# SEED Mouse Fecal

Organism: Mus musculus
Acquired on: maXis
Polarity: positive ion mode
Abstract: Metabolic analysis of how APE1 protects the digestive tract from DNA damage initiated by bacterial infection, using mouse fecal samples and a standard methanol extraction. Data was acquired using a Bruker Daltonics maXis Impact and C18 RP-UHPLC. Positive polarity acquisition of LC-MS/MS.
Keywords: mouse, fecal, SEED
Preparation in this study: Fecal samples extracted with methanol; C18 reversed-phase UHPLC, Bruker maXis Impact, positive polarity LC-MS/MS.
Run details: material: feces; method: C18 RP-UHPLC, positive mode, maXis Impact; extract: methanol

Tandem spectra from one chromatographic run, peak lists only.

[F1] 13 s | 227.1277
strong (>30%): 164.9912 163.9950 110.9598 128.9707 146.9807 109.9629 145.9829 192.9862 220.9822 174.9757 127.9729 184.9603 140.9689 156.9644 155.9679 191.9890 202.9708 183.9626
medium (5-30%): 108.9620 139.9730 219.9840 159.0499 141.0401 165.9926 144.9832 201.9733 173.9789 162.9943 193.9875 118.9855 117.9907 126.9716 135.9982 100.9776 123.0286 129.9723

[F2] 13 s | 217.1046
strong (>30%): 84.9600 162.9932 126.9729 108.9620 190.9890 144.9831 154.9674 138.9726 200.9724 182.9621
medium (5-30%): 172.9778 98.9776 142.9501 84.0805 158.9277 124.9393 191.9904 146.9805 134.9980 160.9600 140.9179 116.9877 163.9940 164.9922 198.9387 102.9692 109.9623 183.9640 155.9675 136.9674 112.9210 156.9621 127.9723 128.9691 153.0094 145.9839

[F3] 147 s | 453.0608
strong (>30%): 282.0288 264.0179 246.0071 162.0553
medium (5-30%): 156.0765 453.0602 202.0177 220.0262 238.0410 256.0489 230.0429 208.0620 300.0388 244.1306 283.0274 110.0705 265.0204 284.0262 206.0126 136.0740 247.0112 132.0997 190.0535 183.1485 210.0415 243.0797 187.1121 451.2747
weak (<5%): 129.1026 247.1115 252.0158 200.0053 234.0096 86.0964 254.0331 185.1249

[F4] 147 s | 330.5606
strong (>30%): 162.0548
medium (5-30%): 264.0176 282.0284 246.0077 202.0171 163.0581 220.0275 238.0399 144.0443 174.0219
weak (<5%): 190.0498 256.0495 210.0436 200.0016 236.0227 206.0128 184.0075 254.0346 192.0329 218.0134 134.0597 208.0593 229.1559 224.0230 247.0114

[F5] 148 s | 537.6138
strong (>30%): 162.0544 453.0611 208.0607 190.0502
medium (5-30%): 282.0284 264.0178 246.0074 471.0700 454.0615 163.0573
weak (<5%): 300.0370 283.0307 209.0626 247.0123 455.0649 329.1588 191.0524 472.0728

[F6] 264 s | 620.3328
strong (>30%): 540.0047 206.1174 477.9881 277.1907 558.0175 250.1075 454.2691
medium (5-30%): 472.2798 393.9700 475.9935 455.9875 415.9733 413.9774 455.2682 541.0079 363.1915 620.3297 351.9595 331.9518 473.2836 207.1200 391.1856 278.1927 289.9411 559.0175 478.9879 269.9362 250.1429
weak (<5%): 457.9833 125.9907 251.1107 352.9444 364.1956 373.9636 290.9258 353.9567

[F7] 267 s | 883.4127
strong (>30%): 617.2490 323.0913 439.1867 618.2518
medium (5-30%): 589.2535 422.1591 324.0941 440.1893 315.1337 590.2569 615.2336 250.1431 493.1981 619.2533 883.4081 437.1679 267.1698 298.1063 291.0646
weak (<5%): 137.0597 441.1917 316.1363 494.2021 616.2358 423.1636 421.1754 201.0540 347.1603 411.1908 420.1421 169.0963 591.2603

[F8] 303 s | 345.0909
strong (>30%): 228.0475
medium (5-30%): 229.0502 230.0451 119.0859
weak (<5%): 161.1337 95.0865 182.0567 123.0824 125.0946 194.0600 121.1012 145.1017 197.0807 147.1183 201.1632 159.1179 205.1199 133.1011 109.1015 161.0974 171.1136 179.0697 103.0553 105.0672 133.0650 175.0758 177.1296 183.1107 165.0912 139.0736 256.0416 175.1136 107.0851 111.0797 81.0707

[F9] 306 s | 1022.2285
strong (>30%): 373.2739 355.2635 391.2845
medium (5-30%): 374.2776 392.2881 356.2670 337.2532 817.5820
weak (<5%): 375.2808 393.2912 818.5861 159.1168 357.2706 338.2564

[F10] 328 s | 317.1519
strong (>30%): 180.1017 204.0337
medium (5-30%): 222.0441 240.0544 206.0495 224.0594 181.1049 242.0687 124.0754 138.0918 120.0793 121.0881 205.0364 258.0636
weak (<5%): 223.0489 160.0429 162.0926 207.0544 123.1161 182.1073 134.0951 180.0310 135.1045 107.0842 192.0336 123.0800 166.0849 241.0584 96.0817 163.1103 159.1182 133.1003 145.1011 178.0561

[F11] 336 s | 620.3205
strong (>30%): 540.0054 477.9886
medium (5-30%): 558.0156 230.0422 393.9709 475.9935 455.9870 415.9716 620.3226 541.0118 413.9777 331.9528 351.9616 617.3574 289.9436
weak (<5%): 290.9271 231.0443 373.9649 478.9865 457.9836 353.9550 395.9657 559.0200 411.9802 269.9361 186.9636 416.9565 168.0009 371.9687 349.9665 125.9923 311.9452 618.3588 267.9389 287.9446 333.9475

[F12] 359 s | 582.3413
strong (>30%): 146.0596 192.0653 174.0544
medium (5-30%): 162.0544 208.0597 190.0490 355.2631 147.0625 175.0573 193.0697
weak (<5%): 128.0489 357.2766 337.2530 163.0577

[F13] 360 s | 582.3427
strong (>30%): 162.0548 146.0599 192.0653 208.0602 174.0543 190.0489
medium (5-30%): 357.2785 147.0632 163.0579 191.0503 355.2631 193.0684 161.1326 337.2513 579.3470
weak (<5%): 209.0653 175.0582 123.0797 147.1138 135.1171 151.0751 181.0825 159.1173 267.1181 123.0420 211.0913 199.1432 247.1708 99.0442 185.1320 193.1205 335.2154 273.1483 356.2660 391.2598 580.3570

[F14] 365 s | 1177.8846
strong (>30%): 357.2786 358.2817 375.2887
medium (5-30%): 785.5915 786.5947 339.2679 376.2921 359.2846 767.5808
weak (<5%): 787.5985 393.2990 768.5841 340.2709

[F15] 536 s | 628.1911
strong (>30%): 355.0678 223.0612 285.0070 299.0598 356.0692
medium (5-30%): 371.0989 357.0652 281.0483 359.0286 266.9973 225.0412 341.0154 300.0605 360.0255 329.1544 429.0852 123.0404 224.0634 123.0797 197.0763 286.0089 181.0815 207.0322 297.0825 267.9948 137.0570 209.0756 195.0979 323.1425 255.1208 226.0406 287.0031 73.0468 373.0938 625.0457 282.0472

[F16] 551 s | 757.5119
strong (>30%): 757.5121
medium (5-30%): 117.0900 123.0405
weak (<5%): 133.0849 563.3720 389.2480 447.2892 177.1124 505.3339 137.0568 197.0777 181.0819 89.0594 175.1308 329.1544 679.4560 195.0992 237.1088 115.0735 209.0774 99.0799 157.1207 251.1219 191.1273 255.1205 369.1821 221.1163 621.4160 157.1020 755.3636 211.0937 313.1955 179.1043 325.1595 253.1046 737.4925

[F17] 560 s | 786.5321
strong (>30%): 786.5320
medium (5-30%): 505.3303
weak (<5%): 447.2877 621.4136 563.3690 117.0904 389.2454 783.8640 133.0844 737.4936 679.4506 175.1317 186.1229 181.0823 123.0400 233.1722 784.1948 89.0588 783.5272 738.4985 193.0818 157.1018 197.0754 99.0789 147.1001 137.0563 622.4168 313.1952 209.0739 157.1196 177.1092 680.4543 115.0762 331.2040 267.1170 784.5352

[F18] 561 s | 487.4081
strong (>30%): 487.4074
medium (5-30%): 485.3905 209.0760 123.0405 197.0773 137.0560 123.0778 181.0831 223.0918
weak (<5%): 139.0718 165.0522 267.1210 123.1155 211.0921 221.1133 255.1198 237.1071 97.0642 179.0656 265.1043 253.1017 485.2576 193.0823 251.1280 329.1576 325.1577 121.0998 195.0964 295.1528 177.0848 235.0902 113.0604 183.0621 183.0960 141.0885 253.1388

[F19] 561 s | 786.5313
strong (>30%): 786.5309
weak (<5%): 621.4096 389.2468 117.0899 505.3283 563.3732 447.2900 123.0396 783.8619 175.1305 784.1955 186.1232 737.4937 137.0558 89.0585 133.0844 195.0955 181.0814 157.1025 783.5268 680.4623 679.4499 115.0734 448.2916 331.2106 157.1172 177.1113 313.1976 385.1776 197.0785 295.1481 506.3352 233.1724 209.0754 503.3106 622.4183

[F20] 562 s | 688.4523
strong (>30%): 688.4487
medium (5-30%): 123.0404 329.1551 181.0800 197.0752 133.0842 385.1791 195.0969 193.0821 137.0551 117.0897 237.1070 295.1489 209.0756 255.1181 325.1567 341.1567 211.0895 89.0595 175.1314 311.1437 505.3184 686.4377 685.5490 123.0778 223.0933 685.5002 389.2409 685.4152 183.0596 686.5423 157.1199 369.1872
weak (<5%): 177.1095 447.2913 115.0745

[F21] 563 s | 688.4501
strong (>30%): 688.4439
medium (5-30%): 329.1522 123.0399 137.0547 355.0626 255.1190 197.0738 181.0811 209.0763 117.0892 685.5397 237.1090 211.0897 195.0965 685.4261 179.1014 223.0893 235.1276 253.1388 343.1672 356.0647 447.2854 251.1204 133.0832 123.0762 267.1162 175.1281 223.0595 193.0795 685.3638
weak (<5%): 115.0736 341.1523 253.1011 360.0297 679.4435 99.0784

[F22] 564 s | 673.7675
strong (>30%): 673.7646
medium (5-30%): 123.0379 329.1501 137.0545 255.1149 193.0779 209.0758 117.0878 195.0968 197.0722 369.1821 313.1546 671.3602 181.0787 671.4863 223.0909 447.2804 271.1088 389.2356 385.1736 153.0499 235.1264
weak (<5%): 505.3285 123.0780 295.1459 253.1004 179.0643 311.1406 237.1035 115.0735 221.1075 357.1451 418.2431 349.1692 175.1301 133.0808

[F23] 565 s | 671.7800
strong (>30%): 123.0386 209.0737 668.4193 181.0805 197.0753 668.7554 447.2763 329.1494 369.1804 117.0881 237.1046 195.0951 389.2321 179.0648 621.4075 385.1772 253.1373 193.0795 249.1050 563.3652
medium (5-30%): 251.1219 351.1679 175.1289 137.0561 235.1253 669.3145 367.1614 255.1151 89.0577 325.1546 233.1691 297.1234 123.0794 353.1494 506.3291 505.3237

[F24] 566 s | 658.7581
strong (>30%): 658.7555
medium (5-30%): 123.0387 255.1156 197.0741 329.1496 195.0952 117.0872 209.0745 237.1055 313.1557 181.0788 137.0534 341.1455 271.1083 133.0821
weak (<5%): 351.1702 447.2847 123.0779 183.0580 97.0622 389.2456 223.0888 385.1734 211.0912 177.0877 505.3230 267.1122 425.2519 157.1182 454.2766 563.3657 253.1006 235.1255 339.1320 325.1514 621.4044

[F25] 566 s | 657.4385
strong (>30%): 123.0386 255.1151 137.0537 181.0787 329.1475 195.0939 197.0746 117.0871 389.2407 654.4138 447.2854 209.0726 253.0966 237.1039 267.1131
medium (5-30%): 341.1527 193.0792 251.1215 177.1090 563.3581 654.0812 355.1609 313.1530 353.1818 223.0908 265.1002 121.0587 599.4915 291.1547 293.1284 179.0610 351.2037 323.1371 133.0824 339.1324 506.3251

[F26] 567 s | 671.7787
strong (>30%): 123.0384 668.4169 181.0775 668.7535 329.1501 237.1031 197.0736 255.1147 313.1556 209.0742 117.0868 251.1214 195.0944 669.0919 221.1102
medium (5-30%): 115.0727 505.3115 341.1509 183.0574 235.1256 668.0898 253.1012 179.0645 281.1291 309.1566 447.2762 669.5246 197.1112 109.0986 223.0875 295.1434 369.1762 164.0768 177.0835 389.2388 137.0537

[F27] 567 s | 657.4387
strong (>30%): 123.0383 209.0748 195.0953 313.1543 181.0796 117.0870 255.1148 237.1039 137.0537 447.2837
medium (5-30%): 654.4075 123.0769 341.1458 329.1506 197.0759 179.0987 654.0821 337.1547 505.3256 311.1392 235.1220 389.2429 115.0734 351.1683 211.0902 221.1091 183.0590 563.3618 267.1163 99.0419 325.1559 655.3503 99.0785 295.1439 399.1927 621.4008

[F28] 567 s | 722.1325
strong (>30%): 722.1268
medium (5-30%): 123.0382 133.0830 181.0783 255.1140 538.5109 211.0874 89.0583 197.0759 117.0888 137.0546 539.5097 195.0963 209.0739 403.1843
weak (<5%): 237.1046 177.1100 387.1845 191.1210 175.1287 99.0788 179.0629 341.1506 329.1454 147.1001 311.1412 387.2285 103.0726 556.5142 667.4028 97.0625 351.1699 253.1006 377.2068 183.0580 115.0721

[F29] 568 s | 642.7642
strong (>30%): 123.0390 137.0547 197.0743 237.1043 221.1091 329.1494 209.0739 255.1178 99.0773 267.1155 251.1203 181.0775 447.2841 341.1508 195.0941 325.1539 271.1084 223.0877 313.1522 339.1345 281.1296
medium (5-30%): 175.1282 193.0789 389.2434 177.1066 563.3597 639.3917 235.1223 239.0869 295.1455 117.0869 211.0860 269.1298 133.0819 307.1450 207.0968

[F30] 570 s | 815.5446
strong (>30%): 815.5436
weak (<5%): 447.2857 389.2451 117.0883 505.3254 621.4084 175.1291 679.4498 563.3637 233.1698 133.0830 737.4899 186.1202 99.0792 795.5328 89.0580 157.0984 123.0390 215.1408 157.1182 622.4088 181.0798 680.4528 184.0702 331.2044 313.1956 390.2478 115.0720 564.3663 191.1236 796.5288 197.0738 738.4908 255.1162 195.0968 506.3269

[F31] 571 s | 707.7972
strong (>30%): 707.7930
medium (5-30%): 123.0400 133.0840 181.0809 329.1537 197.0758
weak (<5%): 117.0894 211.0908 255.1159 137.0560 209.0771 385.1761 195.0968 387.1954 223.0906 157.1203 237.1074 177.1097 151.0806 193.0809 399.1964 115.0734 123.0791 311.1430 81.0302 403.1878 253.1373 347.2010 175.1320 295.1477 388.2412 343.1746 89.0583 179.1077 705.3638 109.0991

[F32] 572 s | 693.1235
strong (>30%): 693.1194
medium (5-30%): 123.0405 329.1547 137.0566 255.1158 181.0818 123.0795 117.0892
weak (<5%): 195.0980 197.0761 89.0582 133.0839 193.0800 251.1235 385.1774 99.0794 115.0730 175.1324 157.1212 87.0438 295.1471 177.1112 165.0899 369.1816 223.0930 209.0791 691.5324 108.0854 349.1922 505.3197 211.0929 387.1953 679.4470 271.1111 691.4644 139.0710

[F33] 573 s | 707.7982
strong (>30%): 707.7961
medium (5-30%): 329.1510 123.0401 197.0758 255.1181 117.0907 389.2425 403.1946
weak (<5%): 175.1301 447.2837 505.3299 195.0945 181.0828 133.0824 89.0595 137.0564 237.1064 433.2774 411.2430 177.1103 209.0762 211.0902 705.3627 387.1947 683.4178 621.4074 705.5107 705.5573 313.1596 115.0763 349.1855 393.2041 311.1453 99.0804 193.0829 179.1030

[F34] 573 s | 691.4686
strong (>30%): 329.1525 117.0903 255.1182 123.0406 175.1310 197.0757 99.0792 181.0813 133.0838 689.5254 271.1106 137.0570 195.0980 387.1957 689.3755 157.1208 209.0761 505.3242 385.1786 237.1062 447.2830 311.1465 369.1844 688.4354 211.0934 177.1126 389.2501 433.2694
medium (5-30%): 191.1255 688.1080 621.4099 309.1659 267.1164 223.0918 235.1277 123.0791

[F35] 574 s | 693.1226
strong (>30%): 693.1191
medium (5-30%): 329.1534 181.0805 123.0396 197.0759 117.0903 175.1304 133.0852
weak (<5%): 255.1149 209.0768 385.1806 447.2846 123.0797 505.3251 349.1807 621.4014 211.0920 389.2341 223.0919 237.1067 195.0995 393.2070 387.1953 193.0802 137.0549 563.3678 295.1472 607.3995 151.1449 691.5322 251.1227 147.0993 418.2527 99.0795 279.1516 369.1805

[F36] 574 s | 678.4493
strong (>30%): 678.4445
medium (5-30%): 123.0403 329.1546 197.0762
weak (<5%): 117.0901 209.0760 675.4246 195.0954 223.0917 137.0546 211.0907 181.0815 675.6786 133.0864 255.1181 175.1304 341.1512 675.5428 433.2690 251.1233 267.1177 89.0582 351.1747 369.1825 313.1964 207.0972 193.0819 221.1140 549.3569 271.1158 403.1844 95.0839 307.1479 313.1610 237.1075 367.2137

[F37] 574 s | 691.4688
strong (>30%): 329.1554 123.0404 389.2517 197.0764 175.1296 688.4434 117.0887 133.0835 251.1230 181.0803 447.2847 688.1079 157.1189 255.1178 505.3202 237.1104 385.1752 211.0954 137.0549 687.7709 89.0580 689.4952 341.1557 679.4476 476.2869
medium (5-30%): 313.1543 387.1988 209.0781 369.1848 563.3650 403.1917 689.5446 233.1733 221.1135 418.2440 186.1240

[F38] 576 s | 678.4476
strong (>30%): 678.4440
medium (5-30%): 123.0402 181.0816
weak (<5%): 137.0552 209.0761 329.1550 237.1057 675.5156 389.2472 197.0759 447.2875 117.0903 211.0920 369.1854 89.0592 454.2762 271.1129 193.0844 255.1164 133.0855 563.3672 505.3331 99.0789 233.1737 425.2538 175.1280 123.0783 221.1142 349.1788 675.4224 195.0984 483.3012 675.9315 267.1169 363.1922 653.4047

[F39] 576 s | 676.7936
strong (>30%): 123.0394 117.0901 329.1535 181.0803 389.2501 447.2930 137.0553 673.4356 195.0970 267.1175 255.1162 369.1835 505.3302 197.0760 193.0805 538.5158 223.0926 123.0793 87.0410 269.1358 621.4154 209.0779 175.1307 563.3763 151.0838 313.1919 133.0833 115.0738 89.0568 237.1080 483.3001 673.0966 653.4033 271.1076 674.5328 157.1211

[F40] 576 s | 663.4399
strong (>30%): 663.4344
medium (5-30%): 123.0394 255.1171 117.0894 181.0820 197.0748 329.1551 133.0836
weak (<5%): 115.0741 175.1307 551.3328 137.0558 209.0777 193.0799 660.5139 195.0956 563.3725 447.2885 661.5380 341.1532 505.3278 233.1730 661.3469 267.1169 108.0840 237.1061 99.0798 157.1205 391.2237 661.4196 251.1211 495.2631 197.1130 435.2519 253.0979 661.4987
